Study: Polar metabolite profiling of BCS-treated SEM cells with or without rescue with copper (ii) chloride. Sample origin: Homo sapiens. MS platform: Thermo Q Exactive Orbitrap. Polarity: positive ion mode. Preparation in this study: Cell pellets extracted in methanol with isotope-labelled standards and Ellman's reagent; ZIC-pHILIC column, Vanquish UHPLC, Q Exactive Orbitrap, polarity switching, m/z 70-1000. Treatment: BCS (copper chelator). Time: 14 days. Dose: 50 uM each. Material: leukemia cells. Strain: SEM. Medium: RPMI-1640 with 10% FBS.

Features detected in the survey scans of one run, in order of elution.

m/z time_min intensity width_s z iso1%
678.807 18.47 1.8e5 15 - -
837.719 18.47 1.6e5 26 - -
517.864 18.47 1.6e5 9 - -
374.856 18.47 1.4e5 15 - -
141.091 18.47 1.4e5 122 - -
82.089 18.47 1.2e5 10 - -
948.759 18.49 6.8e5 19 - -
464.856 18.49 6.2e5 16 - -
813.770 18.49 4.8e5 20 - -
286.928 18.49 4.5e5 16 - -
666.319 18.49 4.4e5 18 2 45
212.033 18.49 4.4e5 29 - -
855.758 18.49 4.3e5 23 - -
487.867 18.49 3.7e5 22 1 52
770.305 18.49 3.2e5 22 - -
213.146 18.49 3.0e5 15 - -
168.938 18.49 3.0e5 28 - -
168.953 18.49 2.8e5 13 - -
82.026 18.49 2.8e5 25 - -
792.288 18.49 2.2e5 23 - -
213.110 18.49 2.0e5 25 - -
845.769 18.49 1.9e5 23 - -
428.020 18.49 1.9e5 156 - -
330.008 18.49 1.3e5 55 - -
827.737 18.49 1.3e5 18 - -
72.757 18.49 1.2e5 19 - -
990.753 18.52 8.5e5 18 - -
358.917 18.52 8.3e5 22 - -
718.797 18.52 7.9e5 18 - -
466.855 18.52 7.5e5 18 - -
234.905 18.52 6.5e5 25 - -
932.700 18.52 5.2e5 15 - -
729.789 18.52 5.2e5 19 - -
128.943 18.52 4.4e5 16 - -
739.309 18.52 3.6e5 12 - -
870.695 18.52 3.5e5 18 - -
887.261 18.52 2.9e5 12 - -
678.764 18.52 2.8e5 20 - -
876.270 18.52 2.7e5 19 - -
613.334 18.52 2.6e5 18 2 92
